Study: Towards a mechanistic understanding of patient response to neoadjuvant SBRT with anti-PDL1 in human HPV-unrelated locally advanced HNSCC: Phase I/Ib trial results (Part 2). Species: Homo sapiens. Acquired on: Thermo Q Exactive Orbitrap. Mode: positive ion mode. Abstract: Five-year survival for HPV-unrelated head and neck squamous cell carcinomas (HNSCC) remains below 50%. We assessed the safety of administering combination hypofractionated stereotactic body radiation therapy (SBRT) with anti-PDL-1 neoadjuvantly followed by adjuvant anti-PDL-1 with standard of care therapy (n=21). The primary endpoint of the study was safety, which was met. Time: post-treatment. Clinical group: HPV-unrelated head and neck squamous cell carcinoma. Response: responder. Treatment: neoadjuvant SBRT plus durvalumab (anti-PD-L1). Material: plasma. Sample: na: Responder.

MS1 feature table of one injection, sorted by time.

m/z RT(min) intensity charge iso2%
169.006 0.77 1.1e5 - -
210.009 0.77 9.0e4 - -
213.983 0.77 7.8e4 - -
217.979 0.77 7.5e4 - -
236.957 0.77 6.1e4 - -
324.946 0.77 5.5e4 - -
240.008 0.77 4.4e4 - -
381.985 0.77 3.9e4 - -
701.845 0.77 3.8e4 - -
111.008 0.77 1.6e5 - -
215.983 0.77 1.1e5 - -
387.957 0.77 8.1e4 - -
174.953 0.77 6.0e4 - -
131.930 0.77 4.5e4 - -
232.953 0.77 4.4e4 - -
150.996 0.77 3.8e4 - -
216.981 0.78 4.1e5 - -
262.997 0.78 2.5e5 - -
172.956 0.78 2.4e5 - -
643.034 0.78 2.3e5 1 -
687.829 0.78 2.3e5 - -
172.004 0.78 1.5e5 - -
313.034 0.78 1.0e5 - -
307.910 0.78 8.3e4 - -
256.030 0.78 6.8e4 - -
187.931 0.78 5.1e4 - -
134.928 0.78 4.8e4 - -
249.018 0.78 4.6e4 - -
232.988 0.78 4.4e4 - -
672.830 0.78 4.3e4 - -
172.152 0.78 4.0e4 - -
186.993 0.78 4.0e4 - -
73.065 0.78 2.9e4 - -
150.058 0.79 4.1e5 - -
430.028 0.79 4.0e5 1 -
423.007 0.79 2.4e5 - -
177.952 0.79 2.0e5 - -
763.828 0.79 1.9e5 - -
795.849 0.79 1.6e5 - -
655.988 0.79 1.4e5 1 -
621.052 0.79 1.4e5 - -
322.949 0.79 1.2e5 - -
431.000 0.79 1.1e5 - -
460.961 0.79 9.7e4 - -
455.960 0.79 8.2e4 - -
348.936 0.79 7.9e4 - -
527.002 0.79 7.8e4 - -
863.721 0.79 6.8e4 - -
183.010 0.79 6.6e4 - -
623.026 0.79 6.5e4 - -
637.017 0.79 6.0e4 - -
677.971 0.79 6.0e4 - -
261.009 0.79 6.0e4 - -
183.020 0.79 6.0e4 - -
835.059 0.79 5.8e4 - -
155.003 0.79 4.7e4 - -
138.995 0.79 4.0e4 - -
676.972 0.79 3.9e4 - -
163.116 0.79 3.8e4 - -
70.013 0.79 3.6e4 - -
331.007 0.79 3.5e5 - -
463.960 0.79 2.9e5 - -
462.962 0.79 2.3e5 - -
272.007 0.79 1.7e5 - -
654.989 0.79 1.0e5 - -
329.006 0.79 7.8e4 - -
109.522 0.79 6.5e4 - -
561.937 0.79 6.1e4 - -
282.930 0.79 5.5e4 - -
308.908 0.79 4.8e4 - -
175.119 0.79 4.7e4 - -
109.022 0.79 4.3e4 - -
169.122 0.79 3.8e4 - -
895.690 0.79 3.6e4 - -
132.048 0.79 3.5e4 - -
122.547 0.80 1.2e5 - -
168.983 0.80 7.7e4 - -
146.118 0.80 3.9e4 - -
464.955 0.80 1.1e5 - -
99.092 0.80 9.2e4 - -
135.003 0.80 7.7e4 - -
112.520 0.80 7.0e4 - -
131.985 0.80 6.5e4 - -
264.964 0.80 6.5e4 - -
117.102 0.81 2.6e5 - -
127.979 0.81 1.5e5 - -
277.972 0.81 5.9e4 - -
497.928 0.81 5.4e4 - -
466.952 0.81 3.4e4 - -
103.087 0.81 3.2e4 - -
445.975 0.81 3.0e4 - -
131.534 0.81 2.0e5 - -
134.039 0.81 1.7e5 - -
450.959 0.81 1.7e5 - -
130.978 0.81 1.1e5 - -
106.086 0.81 1.1e5 - -
132.531 0.81 7.1e4 - -
342.030 0.81 6.6e4 - -
171.006 0.81 5.1e4 - -
162.034 0.81 4.2e4 - -
140.068 0.81 3.4e4 - -
495.930 0.82 1.2e5 - -
689.845 0.82 9.9e4 - -
319.014 0.82 8.5e4 - -
159.013 0.82 8.2e4 - -
180.034 0.82 8.2e4 - -
145.990 0.82 5.8e4 - -
317.939 0.82 5.7e4 - -
233.982 0.82 4.8e4 - -
140.082 0.82 4.7e4 - -
141.989 0.82 4.4e4 - -
96.515 0.82 4.3e4 - -
153.993 0.82 3.9e4 - -
176.013 0.82 3.2e4 - -
76.076 0.82 4.1e5 - -
107.019 0.82 6.8e4 - -
166.018 0.82 6.1e4 - -
130.988 0.82 5.9e4 - -
90.091 0.82 5.5e4 - -
167.017 0.82 3.8e4 - -
388.955 0.83 1.1e5 - -
148.988 0.83 5.9e4 - -
176.983 0.83 5.5e4 - -
186.987 0.83 5.3e4 - -
183.029 0.83 4.6e4 - -
196.091 0.83 3.1e4 - -
181.033 0.84 6.9e4 - -
299.932 0.84 5.1e4 - -
315.079 0.84 4.8e4 - -
281.922 0.84 2.0e5 - -
301.003 0.84 1.0e5 - -
283.919 0.84 7.4e4 - -
98.014 0.84 5.9e4 - -
165.983 0.84 4.1e4 - -
170.010 0.84 3.7e4 - -
128.071 0.84 3.6e4 - -
473.949 0.85 2.3e5 1 31
335.977 0.85 1.9e5 - -
113.071 0.85 1.4e5 - -
106.520 0.85 8.3e4 - -
321.998 0.85 5.7e4 - -
158.118 0.85 5.2e4 - -
285.984 0.85 5.0e4 - -
129.980 0.85 4.8e4 - -
199.008 0.85 4.5e4 - -
346.931 0.85 3.9e4 - -
342.015 0.85 3.9e4 - -
152.995 0.85 3.8e4 - -
142.086 0.85 3.2e4 - -
172.993 0.85 3.7e4 - -
325.006 0.86 9.9e4 - -
307.024 0.86 7.3e4 - -
326.003 0.86 6.1e4 - -
228.232 0.86 3.3e4 - -
168.102 0.86 3.8e5 - -
459.954 0.86 1.0e5 - -
235.071 0.86 4.5e4 - -
621.051 0.86 3.9e4 - -
173.081 0.86 3.8e4 - -
763.828 0.87 2.0e5 - -
116.107 0.87 1.9e5 - -
171.029 0.87 1.6e5 - -
123.055 0.87 1.6e5 - -
133.032 0.87 1.6e5 - -
539.955 0.87 1.2e5 1 -
143.034 0.87 1.2e5 - -
152.034 0.87 1.0e5 - -
89.071 0.87 8.9e4 - -
189.039 0.87 7.1e4 - -
137.046 0.87 6.3e4 - -
207.050 0.87 6.3e4 - -
92.071 0.87 4.8e4 - -
601.045 0.87 4.3e4 - -
199.180 0.87 3.9e4 - -
458.007 0.87 3.6e4 - -
634.006 0.88 4.2e5 1 13
633.008 0.88 3.3e5 - -
615.035 0.88 3.1e5 1 -
433.978 0.88 2.8e5 1 71
328.983 0.88 2.7e5 - -
68.997 0.88 2.4e5 - -
469.999 0.88 2.3e5 1 -
211.058 0.88 2.2e5 - -
631.007 0.88 2.1e5 - -
238.091 0.88 2.0e5 - -
451.988 0.88 1.8e5 - -
192.068 0.88 1.6e5 - -
87.008 0.88 1.6e5 - -
229.155 0.88 1.4e5 - -
125.023 0.88 1.4e5 - -
115.087 0.88 1.3e5 - -
199.042 0.88 1.2e5 - -
629.999 0.88 1.2e5 - -
510.861 0.88 1.1e5 - -
134.118 0.88 1.1e5 - -
535.948 0.88 9.8e4 - -
180.029 0.88 9.7e4 - -
234.060 0.88 8.8e4 - -
248.149 0.88 8.4e4 - -
647.026 0.88 8.0e4 - -
